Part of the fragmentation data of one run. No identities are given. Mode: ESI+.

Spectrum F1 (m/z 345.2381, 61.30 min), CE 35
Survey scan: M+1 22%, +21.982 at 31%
186.0307 6
200.0586 8
213.9656 36
228.0443 100
271.2448 3
299.0537 6
327.2396 27
328.0257 3

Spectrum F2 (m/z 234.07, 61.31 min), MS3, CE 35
119.9659 100

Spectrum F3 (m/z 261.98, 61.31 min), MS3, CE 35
234.1041 100

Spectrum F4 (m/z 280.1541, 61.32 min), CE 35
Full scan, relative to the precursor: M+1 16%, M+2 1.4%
120.0539 4
166.0322 53
234.0277 100
262.0611 69

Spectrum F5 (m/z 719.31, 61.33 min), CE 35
405.9816 11
522.0112 4
643.5580 6
684.0389 4
691.7452 6
692.3464 6
694.1160 6
694.7969 8
696.6093 12
697.9103 6
702.1163 4
703.4335 7
704.3400 5
705.4670 18
706.5718 12
707.4724 100
709.1907 72
710.2466 5

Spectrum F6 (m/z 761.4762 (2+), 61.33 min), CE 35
662.5215 42
703.9832 29
715.7617 36
738.6238 63
743.6383 32
744.9045 77
747.9047 31
793.1253 36
810.8420 54
826.9073 81
835.2465 100
853.9002 39
855.4793 43
863.2151 30
867.8482 68
985.7395 32
996.3082 39
1260.3224 28

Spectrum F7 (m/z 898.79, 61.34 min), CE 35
619.4525 35
667.6581 21
727.2249 28
739.4962 50
806.8065 37
810.4755 58
811.8292 36
834.8058 69
835.6703 29
859.4203 25
860.9743 20
861.8072 21
864.5834 100
870.1229 23
874.2802 41
881.1405 42
883.0319 24
888.6104 25

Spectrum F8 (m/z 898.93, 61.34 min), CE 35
619.3453 24
740.0818 19
810.4492 100
811.6486 73
812.6874 23
830.4951 21
835.1765 42
843.4675 21
858.0250 25
863.6398 18
864.4667 27
865.2469 33
869.6315 41
874.5710 23
878.8854 33
881.1111 46
882.5828 37
883.4073 23

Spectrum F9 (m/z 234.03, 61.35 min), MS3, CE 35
119.9528 100

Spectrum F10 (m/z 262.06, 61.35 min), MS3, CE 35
166.0283 4
234.0191 100

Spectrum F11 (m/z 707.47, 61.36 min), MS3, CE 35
226.2058 10
419.0809 11
521.4086 10
522.4496 10
539.4730 10
587.5737 22
616.1949 8
628.5920 19
640.5491 8
665.4637 29
667.3710 18
668.6667 8
680.5463 43
681.7230 21
689.6863 100
692.7852 36
694.2687 32
698.4894 11

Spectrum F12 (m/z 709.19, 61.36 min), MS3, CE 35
418.8453 22
472.8153 39
484.9731 29
517.3613 23
595.5601 21
598.7977 100
604.5886 42
605.5273 65
616.0220 19
638.3069 28
670.4835 19
674.6168 32
677.7133 64
683.6938 19
685.2693 44
691.9696 14
696.3198 37
698.2923 62

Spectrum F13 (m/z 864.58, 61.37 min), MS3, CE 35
701.7426 17
755.9710 40
803.6790 54
816.3875 18
824.2200 63
836.0501 9
843.7591 100
846.3108 45

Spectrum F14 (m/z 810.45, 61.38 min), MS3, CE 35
261.3471 27
455.4293 44
488.3345 18
499.2424 31
516.4814 71
533.3713 21
551.5446 35
591.4778 22
651.4611 32
662.5762 29
663.3780 29
679.2808 58
697.5008 100
765.0541 22
769.6555 63
793.7191 44
794.5945 25
798.2817 30

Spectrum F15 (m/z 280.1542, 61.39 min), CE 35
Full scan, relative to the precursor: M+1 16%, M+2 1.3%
119.9234 3
166.0167 44
234.0677 100
262.0006 63

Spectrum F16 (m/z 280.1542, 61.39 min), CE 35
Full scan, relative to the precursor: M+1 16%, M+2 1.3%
120.0520 3
166.0043 43
167.1129 28
234.0787 56
235.0591 100
262.0245 37
263.0099 71

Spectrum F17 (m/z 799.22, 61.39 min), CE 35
405.9070 68
659.0670 27
732.3336 23
745.0486 32
748.3036 26
753.1791 64
767.0544 50
769.3404 29
770.2597 28
771.5840 55
778.2617 34
779.3940 65
781.3833 100
782.4659 39
783.2243 58
783.9434 51
788.2672 38
789.3232 32

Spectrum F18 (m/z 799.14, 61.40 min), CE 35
652.7433 28
695.6009 36
701.6078 26
715.2088 50
736.8918 37
739.2448 76
742.3758 33
756.0541 50
760.0620 36
763.4410 74
767.2375 56
769.1686 47
770.8382 39
771.9578 28
774.0793 38
779.1622 33
783.4438 100
790.2943 97

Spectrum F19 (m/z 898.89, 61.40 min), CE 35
619.3307 36
713.4278 32
768.7272 64
795.0578 28
803.1409 61
810.6680 100
811.6606 31
830.8575 31
835.2216 61
837.2745 31
843.5425 40
862.9898 49
874.6644 41
876.5876 32
878.5803 48
880.9174 44
881.6792 42
883.1650 47

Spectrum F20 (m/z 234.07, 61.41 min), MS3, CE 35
85.9094 5
119.9412 100
178.0580 3
216.0519 3

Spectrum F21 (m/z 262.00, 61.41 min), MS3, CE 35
120.1262 3
166.0621 3
216.0379 2
234.0961 100

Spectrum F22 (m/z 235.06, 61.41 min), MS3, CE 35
86.0816 10
87.0489 4
120.0230 77
121.0332 100
217.0420 7

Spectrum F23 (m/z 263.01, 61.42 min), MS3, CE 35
166.0532 3
217.0585 4
219.0601 2
234.1358 12
235.1581 100

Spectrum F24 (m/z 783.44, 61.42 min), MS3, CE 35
431.3857 100
765.6752 48

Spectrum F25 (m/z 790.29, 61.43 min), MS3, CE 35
732.6281 86
752.4632 100

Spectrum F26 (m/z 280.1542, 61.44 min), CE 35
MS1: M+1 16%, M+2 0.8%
166.0105 23
167.0762 27
234.0630 36
235.0619 100
262.1663 26
263.0243 73

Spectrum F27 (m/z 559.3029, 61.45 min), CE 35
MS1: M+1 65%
293.2134 11
323.6744 8
394.3133 10
418.2366 8
420.3418 14
424.6577 14
428.2866 9
453.8360 12
468.1736 7
487.0103 12
512.5278 11
513.3752 7
538.0345 100
540.1924 26
541.3636 19
542.3565 18
549.8157 11
550.6864 11

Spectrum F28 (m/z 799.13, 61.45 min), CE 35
406.0159 59
550.5950 39
713.6228 45
746.3162 50
755.7805 33
761.3879 38
769.3040 35
770.2438 41
771.2629 73
778.7867 35
779.4596 40
781.6910 100
782.9109 77
783.5510 84
784.9020 60
785.6924 55
786.5788 36
788.3251 52

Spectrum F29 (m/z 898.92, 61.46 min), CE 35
805.1493 25
810.0167 25
810.6182 100
811.6024 32
812.8020 27
835.1899 39
860.0764 38
862.7241 31
864.3581 47
865.0522 56
870.1786 24
874.8615 27
878.2112 26
879.0016 23
880.9477 82
881.8453 39
882.9546 66
887.3857 24

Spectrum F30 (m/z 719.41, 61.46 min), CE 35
405.8199 9
550.6465 6
628.1553 5
643.8151 5
670.8248 7
676.1423 10
684.1988 9
685.5145 4
691.5106 4
692.5351 6
695.8222 5
702.9225 7
704.6463 7
705.4756 22
706.2037 10
707.3406 100
708.0692 8
709.3105 84

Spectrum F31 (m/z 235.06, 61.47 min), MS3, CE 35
85.9825 18
86.9816 9
119.9846 74
120.9861 100
148.9678 3
167.0679 11
178.9476 16
217.1706 16

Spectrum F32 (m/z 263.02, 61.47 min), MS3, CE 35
217.1733 4
234.1003 11
235.1462 100

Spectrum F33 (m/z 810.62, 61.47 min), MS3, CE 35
261.2036 12
262.3085 11
360.1691 16
499.4352 17
516.4646 74
534.3997 14
617.3292 12
634.5281 12
651.4094 12
662.5250 12
679.4094 100
694.7512 12
697.2464 38
697.8853 31
764.5545 17
792.4374 52
793.5742 50
794.6503 31

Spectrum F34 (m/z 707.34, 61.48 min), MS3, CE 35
212.2145 24
320.0755 25
343.2008 45
398.3029 17
406.3395 19
426.4426 20
431.9783 14
443.3129 23
557.0215 36
567.5307 100
581.8018 85
610.0910 10
665.5167 56
666.5405 38
667.8577 52
684.8204 24
694.8513 38
697.3472 13

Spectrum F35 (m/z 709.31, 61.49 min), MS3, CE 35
453.3790 63
479.1584 16
509.9709 11
521.9884 82
588.2618 31
630.6635 10
639.1657 21
668.3754 14
695.0941 100
700.1500 25

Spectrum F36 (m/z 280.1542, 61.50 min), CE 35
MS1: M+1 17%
166.0222 17
167.0667 14
234.2486 37
235.1203 100
262.1628 34
263.0293 80

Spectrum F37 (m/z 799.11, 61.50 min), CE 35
406.1113 24
713.5626 28
723.6912 56
754.5647 54
755.7629 42
758.3743 23
760.0239 28
763.4247 24
769.6693 54
770.9848 23
773.2012 22
780.1238 25
781.2811 76
782.9469 28
785.0905 100
786.1202 38
788.1771 84
788.9789 24

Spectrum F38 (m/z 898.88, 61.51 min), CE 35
405.8211 21
738.9953 24
788.5219 20
809.7833 40
810.6787 100
811.6116 62
821.2672 29
834.5101 20
835.3581 67
837.2938 28
863.9034 74
864.7399 37
869.4140 21
880.8101 84
881.5178 41
882.9713 92
884.7083 40
887.7114 20

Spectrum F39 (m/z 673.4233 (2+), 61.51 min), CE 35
410.4330 5
567.4557 14
574.3697 12
609.8823 6
616.9841 77
623.9736 100
635.5021 11
650.9277 8
654.5055 5
659.5319 33
692.4255 4
711.5109 12
921.6002 5
923.6428 6
936.6250 6
1022.7460 5
1034.5792 5
1044.7932 5

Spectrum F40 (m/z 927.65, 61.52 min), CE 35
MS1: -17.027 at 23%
759.3667 22
778.4092 40
803.3445 24
805.2947 23
810.4873 100
811.5179 50
847.8047 32
859.3729 53
880.6901 34
881.8230 30
883.9066 30
892.7034 36
902.8340 81
903.5641 22
907.7859 25
908.6461 100
913.9102 50
915.3925 28

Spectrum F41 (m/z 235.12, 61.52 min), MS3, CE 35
86.0193 81
86.9218 35
112.0563 3
119.9607 100
121.0201 94
159.0654 3
160.8126 3
166.0442 14
167.1175 14
175.2093 11
178.1888 30
179.1202 37
207.1605 3
217.1428 46

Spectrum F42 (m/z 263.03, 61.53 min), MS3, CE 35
217.1634 7
234.6007 50
235.2371 100

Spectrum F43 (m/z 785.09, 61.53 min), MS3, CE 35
389.1808 7
407.7158 3
505.6080 15
516.3563 9
520.7098 11
568.1999 12
734.7064 51
755.1160 77
757.2486 100

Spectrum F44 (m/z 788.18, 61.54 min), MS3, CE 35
256.2653 29
283.1901 100
473.9711 51
667.6465 44
725.7103 19

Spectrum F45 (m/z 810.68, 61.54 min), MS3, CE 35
261.1013 18
275.0974 21
360.4686 18
435.5109 7
499.5356 10
516.4164 100
517.4636 27
533.2148 11
550.5521 14
591.5410 15
651.3124 13
679.4780 41
696.5256 7
697.5006 59
698.7254 14
732.2143 12
792.5660 5
793.6481 5

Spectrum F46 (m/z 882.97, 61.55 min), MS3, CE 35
387.8438 7
526.4453 29
713.3644 23
737.7375 73
820.9864 100

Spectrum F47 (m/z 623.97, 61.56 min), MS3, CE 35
211.2977 5
302.0681 6
324.2792 8
410.4572 10
461.3120 6
495.3546 8
517.9379 29
525.7786 10
536.4352 11
567.4677 58
568.0777 19
574.5479 100
575.5284 5
580.6658 9
595.5234 9
601.5477 7
609.9990 83
610.8291 12

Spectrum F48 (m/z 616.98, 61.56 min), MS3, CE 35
245.0085 6
410.3978 9
432.9979 5
489.4564 5
510.9013 33
517.8306 12
519.0287 9
522.4472 16
553.6716 9
560.3974 44
567.4280 100
568.0717 6
579.3919 6
582.7352 3
594.6061 4
600.1636 4
602.9850 73
603.6448 15

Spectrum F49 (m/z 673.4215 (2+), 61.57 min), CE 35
522.8955 5
546.8559 4
551.7596 5
567.5190 16
574.4250 13
617.0602 64
624.0325 100
624.9778 4
635.5008 9
654.5695 5
659.6755 26
692.4717 4
711.5805 10
806.4974 4
864.6892 5
923.6640 5
937.5530 9
1022.6997 6

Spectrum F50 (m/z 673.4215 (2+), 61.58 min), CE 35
410.4030 4
522.7085 4
567.3480 7
568.0359 8
574.6396 9
575.6669 4
601.8441 4
616.9500 44
617.6172 16
624.1476 100
625.2419 9
635.5580 8
650.8476 4
659.4490 22
660.0731 16
711.4926 8
712.5273 5
936.6605 6

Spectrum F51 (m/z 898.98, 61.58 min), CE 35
667.5949 15
739.4223 25
810.5569 100
811.4909 45
812.6879 16
830.6835 27
835.2493 19
837.7884 22
848.5031 20
862.5458 24
863.2745 17
864.5641 40
869.7318 18
878.3403 16
880.9668 71
881.7413 16
883.0887 54
884.8156 17

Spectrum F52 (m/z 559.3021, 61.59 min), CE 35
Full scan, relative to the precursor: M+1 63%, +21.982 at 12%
183.9821 11
219.1214 11
234.2009 12
267.1611 24
268.9435 8
281.2896 34
381.8265 19
405.9080 33
444.3008 12
447.2051 20
478.0522 100
540.0331 8
545.9159 23

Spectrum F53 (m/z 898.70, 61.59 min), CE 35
759.8879 21
770.7059 28
806.6520 20
809.6654 30
810.6234 97
811.6178 62
830.8864 63
835.2253 57
836.9305 27
861.9703 45
863.2343 48
864.7117 100
867.2114 26
874.6218 41
878.9567 62
881.2663 42
882.6573 71
887.4766 39

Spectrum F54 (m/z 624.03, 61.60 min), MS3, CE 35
410.3404 3
423.2869 6
461.2899 10
476.3673 3
512.2022 5
518.0167 18
536.4191 7
538.7872 4
553.8094 9
567.3620 100
568.0516 6
572.5856 3
574.3713 60
575.1462 5
593.4178 4
601.5344 3
609.9047 48
610.7646 4

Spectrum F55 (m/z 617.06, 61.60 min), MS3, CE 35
309.1348 4
436.9993 4
450.3895 5
466.4933 7
486.8431 4
489.3564 3
503.9796 4
510.8655 18
517.7817 12
522.2896 8
543.6080 4
553.5340 4
560.4553 63
567.5327 100
568.4253 3
579.4184 6
594.4555 7
603.0555 54

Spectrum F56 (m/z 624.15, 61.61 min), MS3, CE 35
410.2910 12
423.2807 14
424.4293 6
502.0206 7
511.2939 6
517.8177 11
525.6934 10
536.4348 20
537.4612 16
547.1395 11
553.3519 8
567.6846 88
574.5037 100
576.2391 7
596.9434 7
601.3044 11
601.9212 14
610.1355 72

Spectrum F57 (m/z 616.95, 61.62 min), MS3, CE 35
324.3098 9
462.0513 6
489.5350 5
494.4826 5
509.6204 5
510.8766 15
518.4427 5
522.4715 12
523.5258 9
540.0717 5
551.6851 6
560.5618 37
567.5146 100
579.2072 5
588.6970 10
594.9254 6
602.9738 60
608.1202 11

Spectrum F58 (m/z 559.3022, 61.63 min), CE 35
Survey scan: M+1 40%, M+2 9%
271.1685 15
279.9781 49
295.1699 13
304.1803 42
407.4265 34
419.0678 15
427.2853 34
437.6778 29
454.4451 12
457.4483 77
461.6833 15
473.1893 16
500.7222 22
518.5648 18
539.0027 89
541.2824 100
549.8637 29
550.6428 61

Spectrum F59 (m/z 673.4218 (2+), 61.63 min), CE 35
522.5938 6
567.5848 13
574.4884 13
602.8731 5
616.9809 74
624.0156 100
635.3505 10
650.9481 9
654.5699 9
659.6100 39
692.4822 7
711.5574 9
824.5744 6
864.5323 6
921.6443 5
923.6961 5
936.7221 6
1044.7539 8

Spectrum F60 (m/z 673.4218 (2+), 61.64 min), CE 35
410.4272 7
567.6177 17
574.6638 13
601.5654 5
610.2224 6
617.0911 76
618.0939 5
624.1140 100
625.2181 9
635.5324 9
651.0199 6
654.5362 7
659.7386 39
711.5148 12
824.5274 7
936.8249 12
1044.6504 6
1045.6915 6

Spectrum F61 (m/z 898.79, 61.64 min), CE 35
738.9423 18
809.9812 41
810.6487 100
811.6553 32
830.5377 23
831.2515 24
834.7331 19
835.6280 19
861.9310 40
863.0149 20
864.8260 24
869.4384 25
871.9014 21
874.4836 23
880.6290 18
881.4588 26
882.6161 34
885.2285 22

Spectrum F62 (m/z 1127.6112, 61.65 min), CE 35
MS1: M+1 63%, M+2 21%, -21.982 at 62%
495.3535 2
583.5900 3
594.5856 3
627.5007 6
693.5648 3
867.6960 4
889.6035 5
924.7377 2
968.5819 10
970.7064 15
996.6045 7
998.7808 4
1014.6304 100
1083.7026 85
1109.7036 21

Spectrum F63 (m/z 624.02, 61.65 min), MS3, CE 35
324.3589 5
395.6327 8
410.2377 7
432.8347 12
504.0110 4
510.9649 6
513.2585 9
517.9559 12
536.6268 4
553.4294 20
567.4975 100
574.3860 60
575.0970 10
579.9420 6
597.5517 4
601.6811 8
609.9433 75
610.6741 16

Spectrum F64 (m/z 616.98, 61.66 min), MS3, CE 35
211.2675 6
370.4478 8
381.3084 8
409.3127 12
454.5502 10
510.8729 12
517.7099 8
539.1719 8
540.2631 7
553.4007 14
554.0352 6
558.6701 10
560.4494 85
567.4763 100
568.1622 16
602.9855 29
603.7229 43
608.1853 6

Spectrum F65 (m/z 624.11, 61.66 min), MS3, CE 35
291.4033 7
451.1693 5
461.4287 5
467.1327 7
494.3664 5
497.7276 5
510.8922 6
512.3506 7
517.8812 28
536.3776 7
538.6017 8
553.6452 17
560.9333 5
567.7217 100
574.4536 63
575.1727 13
593.3212 5
610.2972 58

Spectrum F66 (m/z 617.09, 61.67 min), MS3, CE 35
295.8873 6
497.0046 7
504.5675 6
511.0063 7
518.1483 6
521.2413 7
522.2719 9
523.5438 7
539.7657 7
554.2043 8
560.3573 12
561.0189 34
567.5696 100
568.2720 23
569.4974 6
581.0342 5
602.9103 71
603.5662 24

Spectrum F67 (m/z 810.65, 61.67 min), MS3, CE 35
232.8893 12
359.9639 17
381.9634 12
402.5312 10
434.2598 44
499.5500 26
516.3595 63
563.3019 17
564.1593 10
619.6642 12
634.7749 22
652.3923 16
662.4174 77
697.6734 100
698.3702 13
732.9492 19
792.5263 18
793.4922 76

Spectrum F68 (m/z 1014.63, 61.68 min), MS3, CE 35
481.4394 5
580.5590 2
583.5551 3
627.4880 12
655.4922 5
770.5481 3
776.6646 8
823.6191 13
849.6722 4
866.9070 4
867.5925 67
885.6207 9
970.6471 100
996.5636 30

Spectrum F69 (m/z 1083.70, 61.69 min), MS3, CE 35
583.4458 9
594.5448 3
823.6071 5
924.5815 9
952.7990 3
970.6150 100
1039.6929 2

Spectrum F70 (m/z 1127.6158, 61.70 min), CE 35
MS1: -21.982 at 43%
594.4937 3
627.4228 8
655.5117 3
867.5916 4
889.7701 5
968.7098 11
970.6486 17
996.5631 10
998.7771 6
1014.6470 100
1015.5314 2
1083.7041 87
1109.7006 17

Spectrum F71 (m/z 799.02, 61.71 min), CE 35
405.9293 54
658.8002 49
701.2563 48
713.4964 52
739.0688 54
742.5405 39
746.3244 87
749.8176 28
760.2327 38
765.9664 39
768.7704 86
770.1602 33
771.2537 32
778.6726 73
781.2545 44
783.5049 93
785.3217 100
786.5458 58

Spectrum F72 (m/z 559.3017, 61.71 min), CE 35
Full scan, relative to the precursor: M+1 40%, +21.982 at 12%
245.1770 5
248.0884 5
280.2285 6
332.1907 10
391.7050 8
392.3710 8
436.9544 21
458.3330 8
466.9199 52
467.8143 100
487.4806 5
497.6086 9
514.5613 17
516.0817 9
541.7110 40
542.7086 15
551.6802 10
552.6941 8

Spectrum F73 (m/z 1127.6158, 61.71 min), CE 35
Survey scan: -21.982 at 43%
594.4960 4
627.4845 7
867.5870 3
889.6724 6
890.6499 3
968.6185 11
969.7941 10
970.6364 13
971.6891 10
996.7109 7
997.6904 5
998.6658 4
1014.6217 100
1015.7312 64
1083.7126 83
1084.7701 57
1109.7229 21
1110.8105 15

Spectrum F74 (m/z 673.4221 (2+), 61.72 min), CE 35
410.4448 4
567.6877 12
574.3983 8
575.1125 7
610.1340 5
616.9083 35
617.5760 28
624.1320 100
625.1416 5
635.4495 9
654.5834 6
659.5203 29
660.1585 16
711.4687 9
824.6931 5
864.7029 5
936.6607 5
1044.7104 5

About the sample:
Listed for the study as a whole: food metagenome, blank sample
MS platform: LTQ-FT (Thermo Fisher Scientific)
This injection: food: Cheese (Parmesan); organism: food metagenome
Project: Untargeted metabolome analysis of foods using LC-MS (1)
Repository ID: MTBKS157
